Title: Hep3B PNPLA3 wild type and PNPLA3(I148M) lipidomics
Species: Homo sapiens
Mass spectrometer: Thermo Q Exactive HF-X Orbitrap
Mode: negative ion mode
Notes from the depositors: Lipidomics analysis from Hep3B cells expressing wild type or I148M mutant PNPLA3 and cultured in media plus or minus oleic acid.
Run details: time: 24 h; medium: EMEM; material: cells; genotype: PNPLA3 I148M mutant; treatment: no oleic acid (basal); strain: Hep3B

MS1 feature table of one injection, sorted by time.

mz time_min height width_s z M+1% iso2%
1377.978 19.97 1.1e5 11 1 63 -
248.984 19.97 6.6e4 15 - - -
462.879 19.97 4.7e4 9 - - -
308.916 19.97 4.5e4 11 - - -
285.031 19.97 4.1e4 29 - - -
239.129 19.97 3.6e4 43 - - -
1430.009 19.99 2.3e5 14 1 80 39
621.619 19.99 1.5e5 113 - - -
607.603 19.99 1.4e5 107 - - -
430.928 19.99 5.9e4 10 - - -
273.980 19.99 5.9e4 52 - - -
248.927 19.99 4.9e4 11 - - -
436.877 19.99 4.5e4 9 - - -
368.889 19.99 4.3e4 7 - - -
498.916 19.99 3.6e4 10 - - -
1457.029 20.00 1.4e5 15 - - -
594.591 20.00 8.9e4 80 - - -
430.069 20.00 8.9e4 52 - - -
362.941 20.00 8.0e4 25 - - -
569.514 20.00 7.1e4 29 - - -
226.985 20.00 3.6e4 48 - - -
420.906 20.00 3.4e4 9 - - -
604.872 20.01 6.2e4 27 - - -
532.943 20.01 5.2e4 6 - - -
572.924 20.01 4.6e4 33 - - -
650.868 20.01 4.0e4 33 - - -
203.928 20.01 3.9e4 8 - - -
280.898 20.01 3.7e4 18 - - -
581.138 20.03 4.0e4 101 - - -
482.335 20.03 3.6e4 40 - - -
798.606 20.06 1.0e5 10 1 34 -
843.592 20.06 4.4e4 8 1 75 -
777.633 20.06 3.9e4 7 - - -
720.590 20.07 3.7e4 11 - - -
839.619 20.07 3.6e4 7 - - -
606.947 20.09 5.4e4 34 - - -
811.582 20.09 4.4e4 5 - - -
769.571 20.09 4.0e4 5 - - -
672.859 20.09 3.8e4 39 - - -
640.842 20.10 3.6e4 8 - - -
692.856 20.12 4.2e4 32 - - -
588.897 20.13 1.4e5 34 - - -
657.474 20.13 4.7e4 11 - - -
364.879 20.13 3.9e4 33 - - -
503.935 20.13 3.4e4 10 - - -
510.881 20.15 1.1e5 12 - - -
713.620 20.15 7.8e4 90 - - -
578.869 20.15 5.3e4 32 - - -
469.913 20.15 4.3e4 34 - - -
656.885 20.16 1.5e5 34 - - -
622.622 20.16 8.1e4 104 - - -
248.927 20.16 4.0e4 5 - - -
655.624 20.16 3.6e4 9 - - -
526.854 20.16 3.6e4 8 - - -
504.865 20.16 3.6e4 33 - - -
214.383 20.18 9.3e4 4 - - -
410.951 20.18 6.5e4 19 - - -
443.062 20.18 5.0e4 8 - - -
392.956 20.18 4.3e4 6 - - -
285.207 20.18 3.5e4 26 - - -
418.959 20.18 3.4e4 7 - - -
249.030 20.19 2.4e5 8 - - -
446.905 20.19 2.4e5 36 - - -
332.922 20.19 1.6e5 15 - - -
348.954 20.19 1.2e5 33 - - -
227.981 20.19 7.9e4 52 - - -
221.878 20.19 7.5e4 15 - - -
368.889 20.19 6.9e4 34 - - -
248.993 20.19 6.6e4 7 - - -
298.957 20.19 5.2e4 16 - - -
229.144 20.19 4.1e4 24 - - -
951.766 20.19 4.0e4 5 - - -
247.812 20.21 3.6e4 5 - - -
269.212 20.21 3.5e4 58 - - -
248.887 20.22 2.3e5 16 - - -
239.092 20.22 7.3e4 96 - - -
371.901 20.22 6.4e4 15 - - -
330.993 20.22 5.7e4 13 - - -
901.749 20.22 5.5e4 8 - - -
272.019 20.22 5.0e4 30 - - -
266.932 20.22 4.9e4 11 - - -
300.902 20.22 4.6e4 15 - - -
265.938 20.22 3.7e4 7 - - -
291.033 20.22 3.6e4 10 - - -
402.885 20.22 3.5e4 9 - - -
226.966 20.24 2.4e5 13 - - -
249.036 20.24 1.7e5 8 - - -
250.108 20.24 1.2e5 11 - - -
247.820 20.24 1.1e5 11 - - -
404.929 20.24 1.0e5 14 - - -
875.733 20.24 9.2e4 5 - - -
317.951 20.24 8.4e4 15 - - -
248.984 20.24 8.3e4 11 - - -
328.980 20.24 5.2e4 15 - - -
429.151 20.24 4.4e4 3 - - -
248.975 20.25 1.7e5 13 - - -
267.010 20.25 1.7e5 11 - - -
248.980 20.25 1.1e5 11 - - -
849.718 20.25 7.8e4 5 - - -
372.902 20.25 5.6e4 11 - - -
520.933 20.25 3.8e4 4 - - -
356.144 20.25 3.6e4 10 - - -
362.941 20.27 1.3e5 14 - - -
394.892 20.27 6.1e4 13 - - -
396.967 20.27 5.8e4 14 - - -
285.909 20.27 4.6e4 25 - - -
248.713 20.27 4.6e4 14 - - -
440.889 20.27 4.3e4 11 - - -
371.045 20.27 4.0e4 11 - - -
330.036 20.27 3.9e4 64 - - -
243.946 20.27 3.6e4 9 - - -
210.999 20.27 3.6e4 6 - - -
400.909 20.28 1.6e5 36 - - -
333.938 20.28 9.8e4 32 - - -
248.936 20.28 8.5e4 19 - - -
211.097 20.28 5.8e4 88 - - -
312.172 20.28 5.3e4 39 - - -
268.954 20.28 4.3e4 17 - - -
387.102 20.28 4.1e4 17 - - -
520.887 20.28 4.1e4 28 - - -
224.999 20.28 3.8e4 11 - - -
248.945 20.30 3.0e5 55 - - -
238.931 20.30 1.6e5 37 - - -
248.969 20.30 1.1e5 15 - - -
240.928 20.30 4.8e4 33 - - -
322.893 20.30 4.6e4 14 - - -
299.259 20.30 4.1e4 29 - - -
215.005 20.30 3.8e4 18 - - -
306.919 20.31 1.9e5 36 - - -
611.562 20.31 1.7e5 116 - - -
374.906 20.31 1.3e5 35 - - -
464.954 20.31 5.7e4 15 - - -
1432.024 20.31 5.1e4 13 1 101 -
506.981 20.31 4.6e4 22 - - -
504.865 20.31 4.0e4 5 - - -
527.448 20.31 3.8e4 16 - - -
402.984 20.33 1.7e5 36 - - -
442.894 20.33 1.1e5 24 - - -
376.904 20.33 4.7e4 35 - - -
285.207 20.33 3.7e4 14 - - -
554.933 20.33 3.7e4 16 - - -
420.906 20.33 3.7e4 24 - - -
514.893 20.34 1.3e5 26 - - -
538.959 20.34 1.1e5 23 - - -
436.949 20.34 9.9e4 25 - - -
214.380 20.34 8.9e4 24 - - -
430.928 20.34 8.7e4 9 - - -
604.872 20.34 7.4e4 21 - - -
582.530 20.34 4.5e4 28 - - -
600.930 20.34 3.5e4 4 - - -
566.903 20.34 3.4e4 20 - - -
582.880 20.36 9.4e4 23 - - -
540.905 20.36 4.8e4 5 - - -
526.854 20.36 3.7e4 20 - - -
444.891 20.37 4.9e4 7 - - -
735.581 20.39 1.6e5 23 1 52 -
797.602 20.39 1.3e5 21 1 54 -
793.629 20.39 7.7e4 21 1 65 -
715.613 20.39 6.3e4 13 1 61 -
557.502 20.39 3.7e4 16 - - -
673.481 20.39 3.4e4 13 - - -
762.601 20.40 9.3e4 21 1 58 -
514.454 20.40 5.4e4 20 - - -
621.475 20.40 3.5e4 15 - - -
636.638 20.42 6.2e4 51 - - -
651.629 20.42 4.5e4 6 - - -
241.996 20.42 4.2e4 32 - - -
720.589 20.42 3.6e4 16 - - -
813.598 20.43 2.3e5 20 1 48 20
588.897 20.43 1.7e5 23 - - -
606.947 20.43 7.5e4 21 - - -
646.856 20.43 4.9e4 18 - - -
645.150 20.43 4.4e4 78 - - -
468.896 20.45 1.2e5 38 - - -
859.586 20.45 6.4e4 20 1 78 -
472.917 20.45 6.0e4 13 - - -
650.868 20.45 4.6e4 21 - - -
672.859 20.45 4.1e4 20 - - -
635.635 20.46 1.2e5 76 - - -
510.881 20.46 9.2e4 21 - - -
624.868 20.46 6.3e4 21 - - -
469.913 20.46 4.8e4 23 - - -
364.879 20.46 3.9e4 18 - - -
535.435 20.46 3.4e4 10 - - -
512.878 20.46 3.4e4 20 - - -
274.976 20.47 1.9e5 26 - - -
608.607 20.47 8.0e4 85 - - -
737.581 20.47 7.1e4 21 - - -
597.546 20.47 5.2e4 66 - - -
530.867 20.47 4.0e4 12 - - -
203.929 20.47 3.8e4 9 - - -
504.936 20.49 3.1e5 22 1 13 -
656.885 20.49 1.9e5 22 - - -
248.887 20.49 1.8e5 9 - - -
410.951 20.49 5.9e4 21 - - -
248.988 20.49 5.7e4 13 - - -
453.926 20.49 5.2e4 18 - - -
439.888 20.49 4.4e4 58 - - -
453.013 20.49 4.3e4 12 - - -
443.062 20.49 4.2e4 17 - - -
352.988 20.50 4.7e4 32 - - -
503.935 20.50 3.9e4 20 - - -
486.423 20.50 3.8e4 41 - - -
792.861 20.50 3.7e4 15 - - -
458.867 20.50 3.7e4 18 - - -
553.502 20.50 3.7e4 10 - - -
536.884 20.52 2.1e5 24 - - -
297.162 20.52 4.2e4 16 - - -
625.577 20.52 4.2e4 44 - - -
498.917 20.52 4.1e4 14 - - -
460.943 20.52 3.9e4 22 - - -
249.034 20.53 1.6e5 9 - - -
640.911 20.53 5.2e4 18 - - -
369.965 20.53 4.9e4 32 - - -
572.853 20.53 4.6e4 12 - - -
223.028 20.53 3.5e4 22 - - -
367.960 20.55 6.2e4 47 - - -
401.925 20.56 6.8e4 23 - - -
674.934 20.56 5.6e4 21 - - -
546.926 20.56 3.7e4 14 - - -
724.872 20.58 5.0e4 7 - - -
757.646 20.58 4.2e4 21 - - -
322.893 20.58 3.9e4 10 - - -
572.925 20.59 5.2e4 20 - - -
773.642 20.59 4.1e4 30 - - -
637.590 20.59 3.6e4 14 - - -
326.904 20.59 3.5e4 5 - - -
248.976 20.61 9.7e4 5 - - -
578.869 20.61 5.8e4 21 - - -
248.932 20.61 5.7e4 31 - - -
956.864 20.61 4.6e4 6 - - -
714.623 20.62 4.7e4 21 - - -
930.848 20.62 4.3e4 10 - - -
470.972 20.64 1.2e5 24 - - -
296.893 20.64 7.2e4 5 - - -
308.916 20.64 6.3e4 33 - - -
265.950 20.64 5.0e4 20 - - -
280.898 20.64 4.8e4 7 - - -
297.059 20.64 4.6e4 91 - - -
300.919 20.64 4.1e4 13 - - -
392.956 20.64 4.0e4 25 - - -
248.892 20.65 1.2e5 11 - - -
394.892 20.65 3.9e4 16 - - -
953.782 20.67 7.2e4 6 1 81 -
265.937 20.67 5.0e4 7 - - -
356.144 20.67 4.7e4 13 - - -
387.102 20.67 3.8e4 22 - - -
294.179 20.68 5.2e4 38 - - -
285.908 20.68 4.3e4 9 - - -
210.998 20.68 3.6e4 26 - - -
979.797 20.68 3.5e4 13 - - -
929.781 20.70 1.3e5 5 1 74 23
207.088 20.70 5.7e4 17 - - -
225.897 20.70 3.4e4 18 - - -
429.150 20.71 8.3e4 11 - - -
927.765 20.71 6.2e4 4 - - -
375.067 20.71 3.5e4 10 - - -
404.929 20.73 1.0e5 13 - - -
225.007 20.73 7.7e4 6 - - -
359.070 20.74 8.4e4 21 - - -
336.941 20.74 8.1e4 14 - - -
215.005 20.74 5.0e4 14 - - -
867.721 20.76 3.8e4 4 - - -
851.735 20.77 9.0e4 4 - - -
228.963 20.77 3.9e4 13 - - -
288.936 20.77 3.6e4 27 - - -
248.984 20.79 9.0e4 13 - - -
248.927 20.79 6.1e4 44 - - -
357.011 20.79 5.7e4 17 - - -
227.966 20.79 4.2e4 12 - - -
328.980 20.79 4.2e4 22 - - -
431.030 20.79 4.1e4 15 - - -
248.887 20.80 2.1e5 22 - - -
372.901 20.80 4.0e4 14 - - -
297.243 20.80 4.0e4 77 - - -
273.034 20.80 3.7e4 11 - - -
350.971 20.80 3.4e4 13 - - -
243.947 20.80 3.4e4 13 - - -
248.948 20.82 2.3e5 9 - - -
248.969 20.82 1.1e5 20 - - -
265.951 20.82 7.1e4 10 - - -
430.928 20.82 6.9e4 15 - - -
446.905 20.83 1.9e5 16 - - -
300.975 20.83 1.9e5 317 - - -
249.029 20.83 1.7e5 10 - - -
612.564 20.83 8.6e4 8 - - -
296.892 20.83 6.6e4 26 - - -
231.985 20.83 5.2e4 72 - - -
498.917 20.83 4.1e4 21 - - -
536.884 20.85 2.0e5 24 - - -
333.938 20.85 7.9e4 16 - - -
504.865 20.85 5.3e4 13 - - -
532.942 20.85 4.7e4 21 - - -
392.956 20.85 4.5e4 23 - - -
300.902 20.85 4.1e4 8 - - -
757.646 20.85 4.0e4 20 - - -
528.931 20.85 3.9e4 20 - - -
297.059 20.86 4.4e4 23 - - -
594.843 20.86 3.5e4 19 - - -
556.880 20.88 6.1e4 20 - - -
352.988 20.88 5.1e4 21 - - -
570.517 20.88 3.6e4 21 - - -
500.438 20.89 1.1e5 60 - - -
510.881 20.89 9.4e4 21 - - -
672.860 20.89 5.5e4 20 - - -
458.867 20.89 4.1e4 14 - - -
600.930 20.89 3.9e4 17 - - -
751.716 20.91 3.7e4 5 - - -
650.868 20.91 3.7e4 19 - - -
436.949 20.92 1.1e5 24 - - -
578.869 20.94 6.7e4 22 - - -
624.868 20.94 4.5e4 20 - - -
514.893 20.95 1.4e5 24 - - -
460.943 20.95 4.7e4 20 - - -
739.718 20.95 3.6e4 10 - - -
621.474 20.95 3.4e4 17 - - -
584.533 20.97 1.1e5 27 - - -
667.624 20.97 9.3e4 26 - - -
582.880 20.97 7.6e4 22 - - -
401.925 20.97 6.9e4 24 - - -
512.878 20.97 4.2e4 20 - - -
540.904 20.97 3.9e4 9 - - -
505.939 20.97 3.6e4 20 - - -
248.988 20.98 6.9e4 21 - - -
248.936 20.98 5.6e4 7 - - -
488.893 20.98 5.1e4 22 - - -
444.891 20.98 4.5e4 20 - - -
743.631 20.98 3.8e4 8 - - -
285.031 20.98 3.6e4 26 - - -
747.760 20.98 3.6e4 37 - - -
588.897 20.99 1.9e5 21 - - -
486.423 20.99 4.6e4 52 - - -
688.957 20.99 3.9e4 35 - - -
297.162 20.99 3.4e4 20 - - -
735.581 21.01 1.8e5 21 - - -
469.913 21.01 5.8e4 24 - - -
273.980 21.01 5.7e4 24 - - -
546.926 21.01 5.2e4 14 - - -
640.911 21.01 4.7e4 19 - - -
692.855 21.01 3.9e4 16 - - -
792.860 21.02 4.2e4 19 - - -
639.593 21.04 1.2e5 25 - - -
503.936 21.04 4.4e4 20 - - -
813.597 21.06 2.9e5 19 1 48 14
797.602 21.06 1.7e5 8 - - -
793.629 21.06 1.1e5 12 1 42 -
736.585 21.06 8.8e4 21 - - -
958.881 21.06 5.7e4 5 - - -
1007.896 21.06 4.2e4 49 - - -
711.687 21.06 3.6e4 23 - - -
769.571 21.06 3.5e4 4 - - -
762.601 21.07 1.1e5 19 1 44 -
859.587 21.07 8.0e4 9 1 60 -
715.613 21.07 7.6e4 10 1 30 -
737.580 21.07 7.2e4 22 1 61 -
668.626 21.07 4.9e4 45 - - -
839.618 21.07 3.6e4 12 - - -
646.856 21.08 6.4e4 17 - - -
724.873 21.08 5.9e4 17 - - -
728.602 21.08 3.9e4 21 - - -
742.922 21.08 3.5e4 14 - - -
457.388 21.10 7.6e4 29 - - -
604.872 21.10 7.3e4 20 - - -
798.605 21.10 7.1e4 17 1 40 -
719.586 21.10 5.6e4 24 - - -
582.531 21.10 4.3e4 20 - - -
608.893 21.10 3.6e4 4 - - -
274.977 21.11 2.1e5 23 - - -
656.885 21.11 1.8e5 22 - - -
442.894 21.11 1.1e5 23 - - -
606.947 21.11 7.9e4 20 - - -
572.924 21.11 6.7e4 20 - - -
367.960 21.11 5.4e4 7 - - -
674.934 21.11 5.0e4 20 - - -
280.898 21.11 4.9e4 24 - - -
773.642 21.11 3.9e4 18 - - -
485.420 21.13 1.1e5 28 - - -
932.865 21.13 7.1e4 5 1 61 -
410.951 21.13 6.5e4 17 - - -
723.686 21.13 4.0e4 20 - - -
514.454 21.13 3.7e4 22 - - -
418.959 21.13 3.6e4 67 - - -
306.919 21.14 1.9e5 9 - - -
481.332 21.14 8.6e4 26 - - -
464.955 21.14 5.5e4 34 - - -
369.965 21.14 5.2e4 24 - - -
300.920 21.14 4.6e4 15 - - -
696.658 21.14 4.2e4 23 - - -
436.876 21.14 4.1e4 10 - - -
420.905 21.14 3.4e4 32 - - -
286.027 21.16 1.8e5 98 - - -
400.909 21.16 1.5e5 59 - - -
214.381 21.16 9.1e4 58 - - -
221.154 21.16 5.7e4 23 - - -
657.474 21.16 3.5e4 49 - - -
709.163 21.16 3.5e4 15 - - -
204.970 21.17 1.7e5 13 - - -
931.797 21.17 1.0e5 5 1 79 -
248.713 21.17 5.3e4 6 - - -
356.144 21.17 4.4e4 11 - - -
